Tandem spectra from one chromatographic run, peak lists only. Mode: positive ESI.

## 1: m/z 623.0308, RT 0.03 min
623.032: 100.0
602.022: 7.1
558.014: 37.7
541.012: 10.1
540.006: 83.3
478.993: 13.0
477.988: 39.0
475.993: 25.3
457.979: 9.7
455.986: 9.9
415.969: 10.8
413.974: 13.8
393.971: 19.7
391.972: 9.2
373.963: 6.6
351.961: 10.8
331.951: 16.2
290.927: 8.1

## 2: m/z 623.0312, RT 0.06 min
623.031: 100.0
559.026: 8.7
558.015: 31.5
541.010: 9.3
540.005: 85.2
477.989: 34.2
475.993: 21.0
455.992: 15.7
415.973: 9.9
414.964: 6.5
413.979: 7.6
411.982: 7.4
393.970: 15.4
373.960: 6.9
371.971: 6.0
351.959: 6.6
331.955: 19.2
168.001: 6.4

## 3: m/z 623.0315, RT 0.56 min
623.032: 95.2
558.015: 34.8
541.009: 15.9
540.007: 100.0
494.004: 8.4
478.985: 7.7
477.990: 32.3
475.991: 49.4
457.982: 12.1
455.986: 28.2
415.973: 15.5
413.978: 14.9
393.972: 23.1
373.972: 7.9
331.952: 15.5
291.943: 8.2
289.944: 7.4
228.974: 7.5

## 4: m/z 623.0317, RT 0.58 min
623.032: 100.0
559.019: 6.8
558.019: 25.5
541.015: 7.3
540.006: 78.9
477.989: 30.1
475.995: 20.2
457.979: 7.4
455.987: 18.9
415.972: 11.1
413.974: 10.6
393.971: 20.3
353.952: 7.2
331.958: 7.8
290.927: 7.1
289.947: 10.5
287.947: 6.9
125.989: 6.4

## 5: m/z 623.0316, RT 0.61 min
623.032: 100.0
559.017: 9.2
558.016: 36.0
541.005: 18.5
540.006: 86.4
478.986: 7.6
477.989: 36.2
475.991: 27.1
456.992: 6.9
455.988: 16.3
416.960: 7.6
415.971: 12.0
413.973: 11.8
393.970: 21.4
351.958: 8.3
333.951: 9.2
331.953: 9.2
289.942: 10.1

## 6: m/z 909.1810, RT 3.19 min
683.853: 12.2
636.137: 15.1
633.089: 21.9
632.095: 18.5
631.142: 37.5
631.101: 24.0
615.138: 15.2
614.143: 17.5
613.130: 100.0
597.125: 23.0
595.125: 20.0
395.070: 13.3
351.062: 15.2
302.073: 17.5
301.071: 23.4
280.094: 11.8
279.094: 15.6
226.027: 13.1

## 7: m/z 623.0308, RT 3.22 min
623.029: 77.9
558.014: 29.6
541.014: 9.8
540.008: 100.0
478.992: 6.9
477.988: 37.4
475.994: 17.8
458.991: 8.9
457.978: 6.7
455.984: 23.4
415.975: 9.6
413.976: 8.6
395.965: 7.4
394.976: 7.6
393.970: 18.7
351.962: 7.0
289.947: 6.9
267.944: 5.8

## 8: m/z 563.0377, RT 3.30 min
483.727: 2.7
428.931: 2.7
409.080: 2.6
401.022: 2.9
344.995: 4.0
311.028: 6.1
296.987: 2.8
295.011: 9.2
294.014: 15.0
293.133: 2.7
293.056: 6.0
293.014: 100.0
271.032: 11.2
178.847: 2.8
156.011: 4.4
154.052: 2.7
108.045: 5.5
85.006: 3.4

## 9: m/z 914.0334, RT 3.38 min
745.922: 7.3
732.804: 6.6
704.857: 7.7
667.848: 9.8
644.010: 19.9
578.989: 8.4
551.054: 6.2
397.040: 6.9
311.024: 11.4
297.173: 10.2
296.017: 11.4
295.010: 11.9
294.090: 6.3
294.014: 14.0
293.014: 100.0
285.076: 9.2
203.250: 6.3
63.006: 6.3

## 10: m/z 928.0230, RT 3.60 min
924.025: 16.1
758.702: 15.4
687.924: 13.4
645.017: 10.6
644.923: 10.8
644.006: 50.0
629.980: 10.4
627.998: 15.6
627.033: 20.7
626.987: 28.5
624.990: 23.6
606.980: 28.1
439.044: 12.4
328.025: 14.6
308.998: 41.3
308.008: 40.0
307.003: 100.0
285.022: 20.5

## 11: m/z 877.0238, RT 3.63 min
626.987: 2.3
610.009: 2.4
591.006: 2.3
325.008: 3.4
310.999: 2.5
310.000: 2.2
308.999: 37.7
308.004: 12.5
307.002: 100.0
287.016: 3.6
286.020: 2.1
285.018: 4.5
156.011: 2.2

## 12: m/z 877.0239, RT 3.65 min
609.010: 3.4
361.058: 3.0
325.009: 6.2
322.983: 3.6
310.000: 10.7
308.998: 39.7
308.005: 13.3
307.003: 100.0
305.062: 2.9
293.031: 3.0
287.016: 5.0
227.146: 3.2
222.067: 2.9
220.786: 3.4
214.947: 3.1
168.975: 2.9
156.014: 4.9
54.897: 3.2

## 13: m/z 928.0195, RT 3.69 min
925.004: 14.9
924.010: 28.7
923.012: 15.4
658.893: 14.0
645.033: 12.7
644.956: 16.5
644.009: 34.7
643.740: 13.6
550.938: 12.7
521.613: 14.9
328.986: 19.4
310.010: 17.2
309.047: 12.9
308.999: 47.4
308.001: 31.0
307.003: 100.0
305.058: 14.3
285.334: 13.6

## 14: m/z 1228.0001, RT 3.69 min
1086.231: 8.8
944.001: 7.6
893.834: 11.5
877.930: 9.2
728.827: 9.0
576.923: 8.4
572.814: 7.8
381.164: 14.5
351.032: 9.5
324.972: 8.6
322.976: 7.1
310.003: 29.0
308.997: 44.8
308.010: 19.1
307.004: 100.0
289.848: 16.8
140.069: 10.5
107.971: 14.1

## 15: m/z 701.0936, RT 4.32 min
660.109: 3.8
659.097: 3.3
530.956: 2.8
466.994: 3.7
446.993: 2.9
385.048: 7.0
357.043: 7.9
356.044: 17.0
355.045: 100.0
354.972: 3.1
354.923: 3.1
335.087: 2.9
335.056: 5.7
334.065: 10.3
333.062: 47.8
311.084: 7.5
198.939: 3.1
177.044: 3.8

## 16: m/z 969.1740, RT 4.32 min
662.178: 6.9
662.098: 7.8
661.097: 26.3
660.104: 63.9
659.101: 100.0
567.057: 9.0
514.558: 7.0
513.092: 11.0
504.058: 9.8
457.022: 7.0
432.996: 8.2
355.042: 35.2
333.059: 14.3
314.085: 7.5
312.081: 16.9
311.079: 40.2
291.125: 6.9
218.274: 10.8

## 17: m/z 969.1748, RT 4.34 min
681.066: 14.1
666.262: 8.2
661.101: 22.3
660.103: 26.5
659.184: 9.6
659.103: 100.0
657.134: 7.7
521.086: 7.9
513.536: 8.0
420.109: 7.7
385.042: 8.0
355.044: 24.3
335.057: 11.2
334.058: 8.3
333.176: 9.6
333.058: 23.6
312.079: 14.0
311.078: 23.1

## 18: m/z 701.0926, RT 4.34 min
687.079: 3.4
663.125: 3.8
663.086: 4.4
393.121: 3.4
385.052: 4.5
368.041: 3.6
357.038: 8.1
356.047: 15.0
355.044: 100.0
338.015: 3.6
337.080: 3.4
335.120: 3.4
335.059: 4.3
334.063: 9.8
333.306: 3.2
333.062: 71.8
311.080: 4.7
255.110: 3.6

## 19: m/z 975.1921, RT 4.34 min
706.034: 2.9
666.144: 3.3
665.127: 6.1
664.600: 2.9
663.096: 2.8
661.105: 4.8
660.106: 2.6
625.026: 2.6
358.040: 3.5
357.043: 8.9
356.045: 11.7
355.144: 2.7
355.045: 100.0
335.065: 3.6
334.065: 4.3
333.063: 12.6
311.079: 5.0
114.078: 2.3

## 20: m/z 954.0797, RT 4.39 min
843.789: 8.1
745.922: 8.1
582.254: 8.6
526.983: 8.4
490.911: 7.9
487.157: 6.7
482.950: 9.2
464.961: 9.2
446.998: 7.9
369.213: 7.5
355.065: 9.5
335.063: 16.1
334.063: 23.4
333.136: 9.1
333.064: 100.0
311.086: 7.0
286.120: 7.3
58.963: 9.2

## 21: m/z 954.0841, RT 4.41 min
861.096: 6.9
823.752: 6.5
760.927: 6.5
752.844: 7.0
750.969: 7.2
735.039: 7.2
636.799: 8.0
514.329: 7.3
406.980: 6.5
355.036: 6.3
342.334: 6.3
334.071: 16.2
333.063: 100.0
311.082: 7.7
304.153: 6.5
298.889: 7.6
282.096: 7.5
84.935: 11.0

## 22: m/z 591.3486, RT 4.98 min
279.194: 19.5
278.190: 100.0
234.138: 3.3
233.132: 15.1
226.012: 2.1
218.106: 2.5
191.120: 2.2
155.088: 2.8
129.067: 2.2
115.055: 2.0
91.065: 2.1
84.082: 2.0

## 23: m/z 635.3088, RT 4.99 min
464.896: 12.5
342.893: 13.3
337.119: 13.0
313.128: 23.1
312.124: 15.5
311.080: 13.5
284.086: 12.8
281.249: 15.5
279.228: 14.0
279.192: 55.1
278.190: 100.0
233.129: 13.0
217.121: 18.5
214.126: 15.8
191.109: 12.8
170.950: 17.5
168.973: 14.3
124.003: 14.3

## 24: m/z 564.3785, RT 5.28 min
564.378: 100.0
453.909: 27.5
445.012: 31.1
442.521: 23.3
395.869: 26.4
377.046: 36.3
373.023: 34.7
367.016: 27.5
354.980: 34.2
301.072: 38.9
260.912: 22.8
164.981: 26.4
164.928: 25.9
154.121: 28.5
149.014: 25.4
131.001: 24.9
97.082: 33.7
97.066: 23.8

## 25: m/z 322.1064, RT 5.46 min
275.112: 66.2
268.092: 54.5
246.981: 63.7
228.978: 100.0
213.112: 46.8
212.956: 49.3
175.060: 74.1
140.003: 64.9
136.930: 68.9

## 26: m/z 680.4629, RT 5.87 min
680.458: 100.0
677.303: 23.7
661.458: 27.4
644.018: 25.8
607.880: 34.2
532.758: 24.2
528.408: 26.9
510.819: 23.7
476.754: 25.3
428.940: 32.1
384.743: 27.4
380.776: 30.5
375.169: 24.2
336.123: 26.3
310.383: 24.7
172.984: 27.9
164.928: 25.3
115.957: 28.4

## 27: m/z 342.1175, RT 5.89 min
340.083: 8.1
335.091: 6.7
333.103: 12.1
330.084: 6.5
328.099: 13.4
319.101: 8.1
314.083: 15.2
313.093: 6.8
305.083: 7.0
286.106: 9.1
280.073: 7.1
276.088: 8.1
270.094: 6.0
269.097: 32.6
268.097: 100.0
212.136: 7.2
212.108: 7.9
186.094: 6.5

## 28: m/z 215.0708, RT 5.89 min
213.114: 26.0
212.106: 100.0
200.105: 13.7
185.109: 11.2
184.112: 97.0
180.080: 13.7
172.114: 13.7
170.940: 10.2
167.070: 11.6
165.081: 10.5
163.036: 14.9
154.062: 11.2
137.986: 12.3
131.006: 10.7
129.147: 11.6
113.966: 13.3
97.995: 26.7
84.999: 17.4

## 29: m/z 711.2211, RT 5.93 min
711.212: 12.8
439.128: 3.6
427.065: 3.2
418.108: 3.5
417.103: 22.9
416.101: 93.2
410.380: 4.4
400.110: 6.1
399.096: 28.8
398.090: 100.0
370.062: 4.4
337.122: 21.5
336.122: 53.2
333.114: 4.0
276.105: 3.2
268.097: 5.9
180.812: 4.5
84.913: 3.9

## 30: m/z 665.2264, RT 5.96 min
646.133: 13.0
627.010: 10.7
608.322: 12.2
451.012: 10.7
395.125: 15.6
374.838: 11.9
355.288: 11.1
354.097: 25.8
352.095: 100.0
351.792: 12.4
347.900: 10.2
336.187: 13.6
336.121: 39.6
329.067: 10.0
305.020: 12.6
282.865: 11.5
268.095: 13.9
242.126: 14.5

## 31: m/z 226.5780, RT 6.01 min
213.115: 60.4
212.108: 76.1
207.060: 49.2
196.115: 38.8
186.933: 31.3
184.115: 100.0
181.039: 46.3
179.060: 82.8
153.174: 37.3
136.930: 38.1
130.999: 44.0
130.951: 48.5
118.918: 43.3
116.006: 45.5
114.963: 37.3
97.969: 41.8
91.058: 62.7
84.995: 49.2

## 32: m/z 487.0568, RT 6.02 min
414.785: 8.5
408.059: 6.8
342.116: 100.0
340.105: 6.6
338.944: 8.8
337.697: 6.9
337.175: 6.6
336.212: 7.0
336.116: 16.1
334.118: 10.8
333.212: 13.1
333.112: 85.5
332.994: 8.1
328.100: 17.7
319.202: 8.1
319.092: 9.5
314.083: 7.6
268.094: 11.9

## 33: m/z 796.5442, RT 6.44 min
796.544: 100.0
735.066: 9.1
682.014: 9.5
664.934: 9.5
660.589: 14.1
561.062: 13.4
539.949: 10.5
492.273: 9.3
372.989: 10.0
337.073: 9.3
248.919: 9.3
241.087: 9.3
233.166: 8.8
220.025: 14.1
216.925: 12.6
184.074: 11.5
172.065: 12.2
118.103: 11.7

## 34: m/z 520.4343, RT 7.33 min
481.186: 11.5
475.569: 14.0
467.046: 12.4
455.099: 15.8
328.994: 12.2
259.164: 16.7
248.941: 15.4
244.286: 10.8
243.288: 18.6
243.138: 12.4
242.875: 12.4
242.282: 100.0
218.209: 17.2
199.762: 10.6
159.081: 11.2
149.033: 16.7
119.090: 12.4
85.104: 13.5

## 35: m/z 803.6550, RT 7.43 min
769.488: 12.4
742.435: 12.0
556.147: 10.8
553.020: 13.2
532.932: 13.4
512.243: 14.1
457.702: 10.5
442.851: 9.8
407.730: 13.9
387.164: 9.6
357.997: 11.2
320.191: 12.7
279.026: 13.4
264.145: 11.2
258.822: 12.0
185.077: 15.1
184.072: 100.0
135.117: 10.5

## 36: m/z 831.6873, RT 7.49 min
697.130: 10.2
691.648: 10.8
677.794: 8.2
610.721: 9.8
580.595: 9.0
578.179: 8.6
528.065: 12.7
513.337: 8.8
445.305: 11.2
406.471: 12.9
393.925: 9.2
357.204: 9.2
338.128: 8.2
312.987: 11.9
293.075: 11.0
184.074: 100.0
146.982: 8.6
104.107: 14.1

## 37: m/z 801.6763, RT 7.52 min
685.043: 10.3
662.607: 17.6
660.593: 10.3
527.722: 14.6
475.825: 12.6
430.703: 11.2
265.261: 16.0
265.157: 13.9
230.940: 15.3
230.867: 10.3
228.941: 11.0
208.977: 12.6
185.076: 12.8
184.074: 100.0
183.163: 12.8
145.048: 11.6
87.042: 11.2
85.102: 13.9

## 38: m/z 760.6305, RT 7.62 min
760.622: 10.1
707.503: 10.5
661.621: 9.5
634.258: 8.6
617.593: 8.6
586.247: 8.6
484.795: 9.9
459.265: 8.2
435.034: 8.9
431.220: 8.0
411.077: 10.3
330.247: 8.0
287.130: 9.5
266.090: 10.7
185.081: 14.0
184.074: 100.0
146.982: 10.1
132.983: 8.4

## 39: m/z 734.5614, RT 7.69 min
644.035: 13.6
593.554: 16.5
592.547: 10.2
591.541: 12.5
587.745: 10.9
385.180: 14.3
382.252: 14.0
315.154: 11.1
313.268: 11.6
297.197: 15.6
261.252: 11.1
185.078: 12.0
184.125: 11.8
184.073: 100.0
183.120: 10.2
180.892: 10.9
87.046: 10.7
82.946: 11.4

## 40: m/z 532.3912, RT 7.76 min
532.392: 100.0
529.428: 29.5
437.184: 27.1
413.268: 26.5
367.035: 25.9
348.942: 24.7
345.002: 26.5
340.362: 27.7
328.922: 25.9
299.195: 28.3
264.235: 30.7
251.122: 26.5
244.286: 39.8
242.277: 25.9
207.096: 38.5
204.041: 24.7
200.854: 25.9
115.963: 24.7

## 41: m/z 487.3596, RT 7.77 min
487.362: 100.0
485.233: 6.3
484.331: 5.8
483.994: 5.3
453.756: 7.3
416.994: 5.6
415.149: 10.3
378.832: 6.0
350.295: 5.8
324.220: 7.7
313.047: 6.2
295.213: 9.7
290.939: 7.3
269.810: 7.0
176.980: 7.2
149.011: 9.3
135.119: 6.6
80.956: 6.7

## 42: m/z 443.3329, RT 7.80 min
443.332: 100.0
333.216: 5.6
321.398: 10.9
321.252: 5.4
285.183: 5.0
260.074: 9.9
243.287: 11.1
230.134: 12.9
204.922: 5.8
187.028: 14.5
171.997: 6.8
164.928: 9.1
159.123: 10.7
149.009: 9.7
145.053: 8.6

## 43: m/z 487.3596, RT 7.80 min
487.358: 100.0
485.333: 8.7
482.329: 6.3
447.002: 5.2
435.494: 5.5
378.932: 4.7
375.007: 9.6
371.160: 3.8
364.678: 6.5
338.864: 8.2
313.022: 7.7
309.144: 4.9
270.967: 4.6
177.126: 6.6
134.994: 10.3
84.078: 7.3

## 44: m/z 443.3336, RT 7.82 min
443.333: 100.0
427.089: 8.6
380.889: 5.7
368.095: 10.9
351.293: 8.3
323.147: 10.2
305.031: 6.5
261.152: 5.1
247.056: 4.8
238.867: 11.9
221.076: 8.4
213.926: 7.5
190.039: 5.7
165.127: 5.4
149.891: 6.8
137.051: 7.9

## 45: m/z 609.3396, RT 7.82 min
609.336: 100.0
606.411: 9.8
500.053: 6.9
496.924: 6.7
434.997: 12.1
412.973: 10.0
409.764: 6.5
374.803: 8.0
355.268: 10.9
342.103: 8.0
341.114: 8.4
335.258: 10.0
319.957: 8.6
303.176: 7.7
279.196: 6.9
178.130: 8.2
177.134: 10.3
163.075: 8.8

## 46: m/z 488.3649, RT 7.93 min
488.360: 100.0
472.086: 33.9
453.341: 25.0
445.926: 18.9
419.262: 24.4
364.161: 27.8
340.204: 21.7
321.124: 18.9
313.054: 17.2
301.144: 20.6
270.185: 18.9
216.922: 21.7
215.038: 30.6
203.065: 35.5
191.029: 30.0
153.096: 25.6
142.947: 25.6
135.057: 37.8

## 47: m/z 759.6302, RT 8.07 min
756.606: 8.3
724.443: 8.3
662.609: 16.5
661.614: 9.5
617.553: 15.6
497.384: 8.3
493.937: 7.7
490.171: 8.8
399.178: 8.3
370.084: 10.5
301.158: 11.1
245.104: 10.4
239.230: 8.1
208.965: 8.1
184.072: 100.0
162.955: 8.1
111.113: 8.3
102.996: 8.6

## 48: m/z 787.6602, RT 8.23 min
689.648: 4.0
648.642: 4.3
647.606: 4.4
605.561: 15.7
601.520: 4.4
573.499: 4.6
560.210: 6.0
518.779: 5.5
401.277: 3.9
311.108: 4.0
306.828: 5.6
265.254: 4.6
252.993: 7.8
185.075: 17.6
184.072: 100.0
104.107: 4.8
101.097: 5.2
98.105: 7.0

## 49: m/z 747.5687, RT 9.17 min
745.576: 13.0
606.547: 15.0
605.549: 16.7
605.378: 10.7
604.552: 12.1
603.531: 10.9
595.815: 11.1
560.521: 11.3
495.254: 11.1
326.807: 13.0
308.324: 11.3
308.289: 13.2
195.014: 10.7
185.079: 13.6
184.073: 100.0
166.925: 14.6
164.068: 11.5
141.170: 10.7

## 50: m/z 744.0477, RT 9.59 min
727.620: 21.3
688.617: 38.9
683.509: 22.5
606.574: 21.0
605.552: 55.2
603.558: 27.1
603.527: 23.8
408.300: 23.8
371.243: 35.8
340.285: 21.6
292.217: 21.6
273.184: 36.4
233.175: 42.0
203.122: 20.4
186.123: 45.4
184.075: 60.2
175.132: 100.0
117.090: 53.7

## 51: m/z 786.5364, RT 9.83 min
690.642: 17.6
689.643: 14.0
664.458: 19.6
663.437: 16.0
647.609: 16.8
302.208: 18.0
291.220: 13.8
216.147: 16.4
187.133: 14.8
186.124: 37.3
184.109: 13.2
184.073: 100.0
175.133: 23.2
118.094: 13.2
117.091: 41.3
115.076: 18.0
108.088: 17.6
81.031: 14.0

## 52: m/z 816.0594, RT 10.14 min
814.555: 11.7
720.518: 9.3
675.625: 12.7
674.656: 9.1
598.282: 8.8
592.152: 8.7
411.020: 8.7
389.267: 11.3
313.201: 10.8
273.190: 8.7
247.825: 8.8
244.168: 9.4
233.172: 16.0
215.142: 9.8
186.126: 16.8
184.072: 100.0
175.130: 19.7
117.089: 22.4

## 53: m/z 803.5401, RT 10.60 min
662.611: 14.2
349.254: 27.6
285.206: 13.2
261.170: 26.1
258.162: 28.2
257.155: 17.4
235.161: 13.2
233.177: 40.3
229.139: 26.1
203.130: 100.0
200.122: 45.4
186.124: 12.7
184.092: 13.6
184.071: 29.5
175.128: 20.6
161.118: 13.8
145.087: 15.9
117.088: 13.8

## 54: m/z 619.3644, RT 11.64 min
619.369: 100.0
558.016: 40.3
540.005: 76.5
478.997: 21.9
477.988: 46.1
476.000: 36.1
469.920: 21.3
455.977: 31.3
435.980: 33.5
416.978: 17.7
415.973: 26.4
287.956: 22.6
282.280: 20.0
243.945: 23.2
230.967: 19.7
225.881: 20.6
216.918: 18.7
185.977: 17.7

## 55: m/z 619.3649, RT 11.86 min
619.368: 33.2
585.001: 14.4
573.358: 21.2
558.019: 38.4
540.001: 100.0
518.019: 16.5
477.984: 33.9
475.989: 17.4
459.052: 14.0
457.979: 17.8
455.992: 14.0
373.961: 13.8
353.962: 19.6
351.998: 13.3
312.063: 14.0
289.941: 15.3
272.950: 13.1
248.982: 13.8

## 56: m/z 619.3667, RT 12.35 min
619.363: 100.0
616.591: 20.5
607.478: 21.1
540.005: 72.1
522.253: 19.3
477.989: 51.0
475.998: 25.8
455.990: 18.7
450.995: 18.4
415.979: 27.9
393.980: 23.4
349.793: 19.6
311.000: 18.1
289.945: 20.2
206.962: 17.5
157.064: 19.9
125.061: 19.9
111.044: 20.5

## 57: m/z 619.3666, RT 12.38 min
619.360: 68.0
617.045: 17.8
599.470: 18.7
582.969: 22.3
573.366: 29.7
558.015: 18.7
540.008: 100.0
477.987: 48.1
469.356: 17.5
415.993: 22.3
351.973: 19.6
341.199: 20.2
329.965: 18.4
289.944: 21.4
267.941: 27.9
254.983: 17.5
248.919: 18.1
204.976: 21.7

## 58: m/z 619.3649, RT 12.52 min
619.361: 100.0
587.403: 24.1
574.369: 23.0
558.017: 42.5
540.009: 52.9
477.985: 38.3
475.992: 40.2
431.187: 27.2
415.969: 22.2
391.975: 21.5
333.869: 23.8
289.933: 22.2
268.303: 22.6
266.146: 23.8
245.939: 23.0
234.911: 22.2
191.956: 23.0
182.970: 24.1

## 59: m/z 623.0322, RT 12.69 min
623.030: 100.0
621.381: 25.5
619.409: 26.8
619.370: 27.6
574.358: 19.4
559.012: 21.3
558.015: 23.7
551.831: 20.7
541.007: 36.5
540.006: 67.5
477.987: 49.5
475.997: 30.7
469.844: 22.5
455.991: 20.1
413.981: 21.0
393.970: 24.6
292.919: 23.4
291.998: 20.4

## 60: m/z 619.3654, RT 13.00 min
619.363: 89.1
617.697: 24.7
617.586: 30.4
616.570: 26.5
588.554: 20.8
573.369: 32.2
540.003: 100.0
515.329: 23.3
477.993: 42.4
475.993: 24.4
391.974: 21.6
372.701: 23.7
335.105: 20.1
331.948: 23.7
316.935: 20.1
310.309: 24.4
279.163: 21.9
147.955: 21.9

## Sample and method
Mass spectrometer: maXis
Preparation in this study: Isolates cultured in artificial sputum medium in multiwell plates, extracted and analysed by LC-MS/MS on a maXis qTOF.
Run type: pooled QC
Dataset: CF Strains ASM Media
Keywords: Cystic Fibrosis, isolates, pathogen
